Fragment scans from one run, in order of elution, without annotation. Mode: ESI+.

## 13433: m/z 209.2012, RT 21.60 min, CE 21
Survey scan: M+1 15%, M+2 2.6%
mz 149.0232 abund 3.7
mz 209.2010 abund 100.0

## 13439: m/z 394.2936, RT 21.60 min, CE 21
mz 95.0558 abund 29.6
mz 105.0457 abund 29.2
mz 109.9127 abund 29.5
mz 118.9938 abund 33.6
mz 150.0268 abund 33.6
mz 209.1169 abund 100.0
mz 319.2536 abund 31.9

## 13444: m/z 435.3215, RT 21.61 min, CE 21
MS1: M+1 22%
mz 50.9999 abund 20.2
mz 112.9229 abund 22.2
mz 131.8650 abund 23.3
mz 175.8860 abund 24.4
mz 181.8148 abund 24.1
mz 358.1003 abund 24.3
mz 435.3257 abund 100.0

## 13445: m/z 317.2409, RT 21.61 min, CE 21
mz 102.1277 abund 100.0
mz 182.1932 abund 8.8
mz 203.7983 abund 9.0

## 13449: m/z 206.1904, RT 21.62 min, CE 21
mz 54.0723 abund 3.8
mz 144.1071 abund 4.6
mz 149.9090 abund 3.9
mz 206.1903 abund 100.0

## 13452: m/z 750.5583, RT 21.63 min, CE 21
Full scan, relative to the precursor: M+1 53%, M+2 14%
mz 88.1120 abund 100.0
mz 750.5584 abund 60.2

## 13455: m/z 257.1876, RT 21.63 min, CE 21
mz 62.9779 abund 0.8
mz 84.8943 abund 1.1
mz 128.9769 abund 0.9
mz 141.8635 abund 0.9
mz 150.8669 abund 1.0
mz 157.0448 abund 0.9
mz 195.0127 abund 2.5
mz 196.0054 abund 1.0
mz 197.0826 abund 1.0
mz 249.2941 abund 1.1
mz 257.1877 abund 100.0

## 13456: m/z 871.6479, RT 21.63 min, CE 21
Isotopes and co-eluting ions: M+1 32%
mz 163.8924 abund 14.0
mz 208.0543 abund 14.2
mz 209.2011 abund 100.0
mz 279.2429 abund 15.5
mz 307.2930 abund 13.8
mz 605.0336 abund 15.5

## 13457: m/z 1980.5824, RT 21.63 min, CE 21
mz 151.4761 abund 70.9
mz 174.7208 abund 78.4
mz 200.9416 abund 74.1
mz 252.9723 abund 89.5
mz 380.6045 abund 80.5
mz 678.1270 abund 79.0
mz 848.1067 abund 69.5
mz 1043.9192 abund 77.3
mz 1851.9084 abund 100.0

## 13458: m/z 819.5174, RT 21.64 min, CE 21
mz 156.1745 abund 100.0
mz 229.7347 abund 40.3
mz 256.0222 abund 42.7
mz 484.4893 abund 51.5
mz 749.6812 abund 51.8

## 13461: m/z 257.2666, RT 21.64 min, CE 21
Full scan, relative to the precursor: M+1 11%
mz 65.9985 abund 0.9
mz 178.9374 abund 0.8
mz 195.0125 abund 3.8
mz 196.0048 abund 1.5
mz 215.0757 abund 1.3
mz 237.7470 abund 1.0
mz 238.7456 abund 1.1
mz 257.2667 abund 100.0

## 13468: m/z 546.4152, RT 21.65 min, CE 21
mz 60.8870 abund 32.9
mz 156.1386 abund 100.0
mz 190.2116 abund 35.5
mz 202.2200 abund 30.3
mz 244.8079 abund 46.9
mz 396.2186 abund 31.0
mz 499.9261 abund 35.6

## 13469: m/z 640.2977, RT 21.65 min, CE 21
mz 67.9239 abund 15.1
mz 95.0440 abund 13.1
mz 102.1276 abund 100.0
mz 103.1310 abund 21.1
mz 145.1113 abund 13.3
mz 178.2165 abund 13.7
mz 182.8633 abund 13.9
mz 380.1424 abund 14.2
mz 447.6907 abund 13.6
mz 469.4129 abund 14.2
mz 530.6286 abund 12.2

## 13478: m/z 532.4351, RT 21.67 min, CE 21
mz 58.6653 abund 19.3
mz 61.4114 abund 17.5
mz 64.3209 abund 18.7
mz 67.5524 abund 17.5
mz 73.5423 abund 16.1
mz 85.2341 abund 17.3
mz 110.5733 abund 19.7
mz 142.1226 abund 100.0
mz 165.4240 abund 18.7
mz 517.1319 abund 19.3

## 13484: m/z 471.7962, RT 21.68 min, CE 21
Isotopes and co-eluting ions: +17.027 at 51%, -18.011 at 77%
mz 85.0605 abund 40.3
mz 88.1123 abund 38.3
mz 102.1276 abund 100.0
mz 131.0039 abund 32.3

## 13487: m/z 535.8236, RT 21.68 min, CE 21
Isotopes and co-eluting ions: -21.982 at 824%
mz 91.0643 abund 17.2
mz 100.0614 abund 18.1
mz 172.9420 abund 19.2
mz 191.8267 abund 20.0
mz 228.0422 abund 20.4
mz 280.2700 abund 19.3
mz 299.0615 abund 28.3
mz 330.8449 abund 100.0
mz 373.0303 abund 18.1
mz 373.7195 abund 16.9
mz 535.8231 abund 74.1

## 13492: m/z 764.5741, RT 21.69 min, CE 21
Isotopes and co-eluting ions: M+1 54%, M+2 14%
mz 102.1276 abund 100.0
mz 764.5737 abund 32.7

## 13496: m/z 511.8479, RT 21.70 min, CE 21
mz 68.9230 abund 50.3
mz 133.0861 abund 60.8
mz 178.8412 abund 56.1
mz 221.1922 abund 57.1
mz 231.7495 abund 64.5
mz 321.1796 abund 57.5
mz 337.0130 abund 59.1
mz 361.7947 abund 61.2
mz 469.7964 abund 100.0
mz 487.8116 abund 77.1
mz 499.2725 abund 69.3

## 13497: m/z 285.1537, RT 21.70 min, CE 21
mz 59.9668 abund 7.9
mz 78.9984 abund 7.2
mz 80.0379 abund 7.3
mz 84.0144 abund 8.8
mz 103.0148 abund 7.9
mz 116.9660 abund 42.8
mz 159.0130 abund 76.7
mz 186.1295 abund 7.2
mz 201.0599 abund 42.2
mz 241.0910 abund 25.8
mz 243.1069 abund 80.4
mz 280.0754 abund 7.7
mz 285.1541 abund 100.0

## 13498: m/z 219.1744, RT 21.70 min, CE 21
mz 107.9555 abund 2.5
mz 122.1476 abund 2.3
mz 174.9457 abund 2.4
mz 199.1978 abund 3.0
mz 219.1743 abund 100.0

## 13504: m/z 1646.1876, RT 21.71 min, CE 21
mz 663.0818 abund 82.2
mz 665.1174 abund 83.2
mz 1068.9153 abund 100.0
mz 1258.9009 abund 97.9

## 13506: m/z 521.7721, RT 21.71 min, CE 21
mz 77.0447 abund 12.8
mz 121.1011 abund 16.5
mz 154.9460 abund 13.3
mz 158.0977 abund 13.3
mz 182.0458 abund 15.2
mz 228.0097 abund 14.6
mz 324.2600 abund 13.2
mz 330.8448 abund 100.0
mz 521.7714 abund 62.8

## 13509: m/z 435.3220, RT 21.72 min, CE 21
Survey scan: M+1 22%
mz 59.9039 abund 94.0
mz 216.0308 abund 78.7
mz 238.1998 abund 100.0
mz 300.2309 abund 78.5
mz 304.7320 abund 77.9

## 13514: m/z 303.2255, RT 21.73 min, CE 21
mz 62.0432 abund 8.4
mz 88.1122 abund 16.6
mz 102.1277 abund 100.0
mz 183.8579 abund 6.8

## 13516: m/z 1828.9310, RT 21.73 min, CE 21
mz 166.8642 abund 79.6
mz 172.1296 abund 81.2
mz 234.5958 abund 88.6
mz 330.2311 abund 81.5
mz 392.3027 abund 84.4
mz 412.2061 abund 78.4
mz 629.3201 abund 79.3
mz 1217.4495 abund 95.0
mz 1744.3948 abund 100.0

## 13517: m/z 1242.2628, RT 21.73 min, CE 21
mz 155.8699 abund 92.9
mz 180.9748 abund 100.0
mz 204.1592 abund 85.4
mz 351.1890 abund 72.4
mz 1027.1312 abund 81.3

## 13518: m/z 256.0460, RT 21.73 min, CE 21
mz 125.1072 abund 12.5
mz 194.0092 abund 62.4
mz 256.0461 abund 100.0

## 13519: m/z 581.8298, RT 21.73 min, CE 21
mz 76.0925 abund 66.6
mz 89.0445 abund 71.0
mz 93.9509 abund 64.5
mz 136.1119 abund 60.4
mz 150.9081 abund 72.9
mz 191.9764 abund 72.5
mz 197.1685 abund 60.6
mz 197.1801 abund 57.7
mz 264.8521 abund 64.1
mz 385.4698 abund 70.0
mz 408.7881 abund 100.0
mz 557.7974 abund 76.2

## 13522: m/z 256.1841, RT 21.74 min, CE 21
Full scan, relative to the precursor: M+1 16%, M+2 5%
mz 125.1074 abund 0.6
mz 194.0094 abund 3.8
mz 256.1841 abund 100.0

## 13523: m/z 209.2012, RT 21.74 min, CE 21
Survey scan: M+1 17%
mz 149.0233 abund 3.2
mz 167.0338 abund 0.6
mz 209.2011 abund 100.0

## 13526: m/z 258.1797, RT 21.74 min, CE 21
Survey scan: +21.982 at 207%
mz 94.9758 abund 3.1
mz 158.8048 abund 3.5
mz 196.0053 abund 9.8
mz 242.8902 abund 3.5
mz 258.1789 abund 100.0

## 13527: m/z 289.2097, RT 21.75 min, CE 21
mz 52.1536 abund 11.2
mz 68.6026 abund 11.7
mz 73.6539 abund 12.8
mz 88.1121 abund 100.0
mz 108.2486 abund 11.3
mz 119.1764 abund 12.6
mz 123.4325 abund 11.6

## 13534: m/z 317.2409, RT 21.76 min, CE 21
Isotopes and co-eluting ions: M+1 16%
mz 73.8876 abund 8.8
mz 102.1277 abund 100.0
mz 173.1139 abund 7.8
mz 185.0467 abund 11.2
mz 293.7805 abund 8.8

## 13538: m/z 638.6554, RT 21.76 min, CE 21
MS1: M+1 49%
mz 96.1354 abund 13.0
mz 102.1276 abund 100.0
mz 151.2000 abund 15.4
mz 177.8919 abund 15.0
mz 447.8221 abund 13.0
mz 636.2943 abund 17.3

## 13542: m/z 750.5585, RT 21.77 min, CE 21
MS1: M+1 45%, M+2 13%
mz 88.1120 abund 100.0
mz 750.5580 abund 56.0

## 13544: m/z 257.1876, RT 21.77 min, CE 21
mz 195.0130 abund 2.6
mz 196.0053 abund 1.7
mz 230.1242 abund 0.9
mz 257.1875 abund 100.0

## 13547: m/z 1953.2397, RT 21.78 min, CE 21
mz 154.8334 abund 81.8
mz 185.7378 abund 91.7
mz 338.0670 abund 80.7
mz 444.5508 abund 83.1
mz 572.2948 abund 86.2
mz 801.3911 abund 93.6
mz 1187.8625 abund 100.0
mz 1771.3674 abund 96.6

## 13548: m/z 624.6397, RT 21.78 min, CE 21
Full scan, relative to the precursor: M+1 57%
mz 65.9976 abund 13.5
mz 71.0301 abund 13.8
mz 84.1042 abund 13.0
mz 88.1120 abund 100.0
mz 485.4419 abund 13.5
mz 513.2570 abund 24.1
mz 569.3196 abund 17.5

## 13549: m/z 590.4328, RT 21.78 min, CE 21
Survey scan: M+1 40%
mz 74.8815 abund 14.2
mz 102.1277 abund 100.0
mz 136.9829 abund 15.4
mz 172.9064 abund 15.2
mz 299.1537 abund 14.3
mz 330.8437 abund 35.2
mz 507.7122 abund 16.6
mz 524.5543 abund 12.7
mz 590.4301 abund 32.0

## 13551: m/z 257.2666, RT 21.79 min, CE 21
mz 69.0330 abund 1.2
mz 152.1742 abund 1.1
mz 157.0796 abund 1.0
mz 158.0835 abund 1.1
mz 195.0116 abund 2.0
mz 196.0054 abund 1.5
mz 257.2669 abund 100.0

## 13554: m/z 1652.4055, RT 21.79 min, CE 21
mz 158.5872 abund 80.8
mz 186.0260 abund 84.3
mz 195.4763 abund 84.5
mz 265.4341 abund 81.9
mz 288.3115 abund 67.9
mz 301.5247 abund 87.6
mz 458.1101 abund 85.4
mz 545.7829 abund 79.9
mz 574.0975 abund 83.3
mz 624.7957 abund 79.6
mz 1310.3486 abund 100.0

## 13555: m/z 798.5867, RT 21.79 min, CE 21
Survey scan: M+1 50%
mz 94.0358 abund 93.0
mz 101.0016 abund 91.8
mz 277.2688 abund 100.0
mz 368.3683 abund 96.8

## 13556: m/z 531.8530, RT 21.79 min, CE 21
mz 78.9428 abund 32.2
mz 88.0965 abund 28.2
mz 142.1226 abund 100.0
mz 148.9015 abund 36.5

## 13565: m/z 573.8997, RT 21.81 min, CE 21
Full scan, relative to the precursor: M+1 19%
mz 60.9238 abund 73.8
mz 97.0857 abund 67.0
mz 105.0697 abund 100.0
mz 107.9741 abund 72.5
mz 133.0860 abund 74.4
mz 137.1660 abund 67.2
mz 140.8838 abund 67.8
mz 187.0818 abund 66.6
mz 216.0526 abund 72.9

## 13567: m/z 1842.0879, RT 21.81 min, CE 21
mz 175.0210 abund 83.5
mz 193.6556 abund 88.9
mz 214.3185 abund 100.0
mz 332.1307 abund 83.2
mz 343.6052 abund 95.6
mz 484.9868 abund 86.1
mz 510.4468 abund 93.3
mz 558.5984 abund 89.6

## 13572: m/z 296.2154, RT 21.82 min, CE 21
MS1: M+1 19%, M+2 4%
mz 90.9766 abund 3.0
mz 125.1073 abund 18.9
mz 207.1856 abund 42.8
mz 296.2155 abund 100.0

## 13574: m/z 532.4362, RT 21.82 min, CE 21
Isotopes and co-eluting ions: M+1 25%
mz 99.9369 abund 29.5
mz 103.9604 abund 25.4
mz 142.1226 abund 100.0
mz 170.8944 abund 31.4
mz 265.2507 abund 27.0
mz 276.2519 abund 30.6
mz 292.1588 abund 25.4
mz 418.1999 abund 28.3
mz 419.9363 abund 30.7
mz 513.5792 abund 29.1

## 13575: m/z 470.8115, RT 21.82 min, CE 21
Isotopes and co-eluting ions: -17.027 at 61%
mz 64.9244 abund 37.7
mz 167.0234 abund 37.8
mz 179.0757 abund 43.7
mz 194.0495 abund 37.1
mz 276.7478 abund 38.5
mz 363.7903 abund 100.0
mz 383.6519 abund 50.0
mz 408.7881 abund 48.7
mz 417.2265 abund 37.2
mz 425.4079 abund 37.1
mz 453.7846 abund 59.3

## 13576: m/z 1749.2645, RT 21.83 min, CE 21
mz 244.5736 abund 84.8
mz 253.3641 abund 99.6
mz 417.7935 abund 99.6
mz 437.6994 abund 100.0

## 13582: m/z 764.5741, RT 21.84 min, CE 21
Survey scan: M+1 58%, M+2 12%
mz 102.1276 abund 100.0
mz 764.5739 abund 30.6

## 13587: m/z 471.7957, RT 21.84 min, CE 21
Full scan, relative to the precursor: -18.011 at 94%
mz 53.0398 abund 56.3
mz 64.0392 abund 63.4
mz 79.9272 abund 52.7
mz 102.1278 abund 100.0
mz 179.8893 abund 60.4
mz 339.0772 abund 60.5

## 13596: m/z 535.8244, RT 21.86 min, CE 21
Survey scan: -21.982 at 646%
mz 330.8443 abund 85.2
mz 482.9545 abund 10.8
mz 503.1076 abund 13.5
mz 535.8239 abund 100.0

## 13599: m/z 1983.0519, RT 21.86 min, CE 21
mz 201.0697 abund 76.9
mz 261.1131 abund 85.9
mz 276.9720 abund 86.9
mz 289.0352 abund 82.9
mz 337.1903 abund 100.0
mz 395.6656 abund 94.5
mz 492.5517 abund 79.6
mz 544.4565 abund 91.5
mz 788.8237 abund 97.8
mz 951.5417 abund 92.5
mz 1000.8685 abund 89.3
mz 1484.8801 abund 96.1
mz 1588.8330 abund 87.4

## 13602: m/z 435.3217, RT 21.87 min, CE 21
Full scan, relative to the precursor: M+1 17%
mz 54.0086 abund 27.3
mz 141.1546 abund 29.4
mz 202.8150 abund 28.0
mz 240.7341 abund 26.3
mz 296.1466 abund 34.8
mz 435.3250 abund 100.0

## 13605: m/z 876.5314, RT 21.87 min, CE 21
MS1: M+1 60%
mz 105.0700 abund 11.7
mz 133.0861 abund 11.3
mz 141.1509 abund 4.2
mz 145.1495 abund 4.3
mz 177.1121 abund 4.8
mz 214.2165 abund 4.4
mz 217.0031 abund 5.3
mz 225.1266 abund 5.6
mz 237.8629 abund 4.2
mz 287.3319 abund 4.9
mz 324.6922 abund 4.6
mz 467.9107 abund 5.1
mz 492.4658 abund 4.1
mz 876.5319 abund 100.0

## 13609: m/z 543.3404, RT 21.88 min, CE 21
mz 133.0861 abund 10.2
mz 138.9101 abund 8.8
mz 162.1216 abund 9.5
mz 227.0830 abund 11.6
mz 240.0452 abund 9.7
mz 405.9734 abund 9.5
mz 471.4093 abund 9.6
mz 534.8262 abund 24.0
mz 535.3254 abund 14.2
mz 543.3407 abund 100.0

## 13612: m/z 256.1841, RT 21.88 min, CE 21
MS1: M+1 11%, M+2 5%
mz 125.1072 abund 0.7
mz 194.0093 abund 3.0
mz 256.1841 abund 100.0

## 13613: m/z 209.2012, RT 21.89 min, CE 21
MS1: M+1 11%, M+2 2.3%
mz 149.0233 abund 2.4
mz 209.2010 abund 100.0

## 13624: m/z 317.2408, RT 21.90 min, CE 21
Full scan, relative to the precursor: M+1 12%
mz 56.9924 abund 17.9
mz 102.1276 abund 100.0
mz 133.0452 abund 20.9
mz 185.8284 abund 23.0
mz 284.7301 abund 19.0

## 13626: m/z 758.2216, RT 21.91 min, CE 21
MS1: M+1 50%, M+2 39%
mz 149.0453 abund 7.2
mz 184.0730 abund 5.0
mz 221.0838 abund 6.8
mz 225.0430 abund 4.6
mz 239.0947 abund 6.0
mz 281.0512 abund 17.9
mz 299.0612 abund 29.9
mz 341.0174 abund 6.4
mz 355.0693 abund 11.2
mz 359.0289 abund 15.4
mz 415.0375 abund 16.6
mz 429.0882 abund 7.1
mz 503.1069 abund 7.5
mz 758.2215 abund 100.0

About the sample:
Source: Homo sapiens; human cytomegalovirus
MS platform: Thermo Orbitrap Exploris 240
Preparation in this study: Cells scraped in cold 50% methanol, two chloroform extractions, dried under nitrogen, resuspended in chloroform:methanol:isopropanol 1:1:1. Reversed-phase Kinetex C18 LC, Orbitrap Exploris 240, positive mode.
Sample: material: cultured primary fibroblast cells; time: 72 hours post infection; method: positive mode, reversed phase C18; strain: primary human foreskin fibroblasts (HFF); treatment: HCMV infection with vehicle (water)
Study: Measuring PC lipids in HCMV infected fibroblasts treated with phosphonoacetic acid (PAA).
